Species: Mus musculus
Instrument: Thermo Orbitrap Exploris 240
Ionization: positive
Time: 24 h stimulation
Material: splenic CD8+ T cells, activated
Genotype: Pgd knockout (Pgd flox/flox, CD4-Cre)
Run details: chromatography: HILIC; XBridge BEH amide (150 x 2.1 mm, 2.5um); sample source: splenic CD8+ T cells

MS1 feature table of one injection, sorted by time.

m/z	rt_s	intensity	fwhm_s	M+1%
336.110	164	8.3e4	9	-
180.138	164	8.2e4	5	-
852.250	164	8.1e4	7	-
182.154	164	6.6e4	4	-
287.222	164	5.9e4	4	-
702.536	165	6.2e5	5	38
121.966	165	4.5e5	14	-
722.510	165	3.0e5	11	29
207.159	165	2.1e5	6	-
447.201	165	2.1e5	7	-
146.118	165	1.6e5	5	-
538.164	165	1.5e5	5	-
442.337	165	1.5e5	4	-
134.096	165	1.5e5	10	-
572.437	165	1.5e5	5	-
776.233	165	1.3e5	9	-
429.191	165	1.3e5	7	-
500.379	165	1.3e5	4	-
202.144	165	1.2e5	5	-
924.270	165	1.2e5	9	87
278.160	165	1.1e5	4	-
437.346	165	8.7e4	8	-
778.230	165	7.9e4	5	-
586.453	165	7.8e4	4	-
178.122	165	7.1e4	7	-
189.138	165	6.1e4	10	-
707.104	166	5.3e5	5	37
210.196	166	5.2e5	10	-
688.521	166	4.5e5	5	37
123.100	166	3.8e5	8	-
185.165	166	3.2e5	10	-
347.083	166	2.8e5	7	-
639.228	166	2.7e5	6	-
196.181	166	2.1e5	10	-
532.356	166	1.8e5	11	34
736.543	166	1.3e5	9	61
170.117	166	1.3e5	11	-
306.192	166	1.1e5	5	-
243.207	166	1.1e5	6	-
158.117	166	9.5e4	5	-
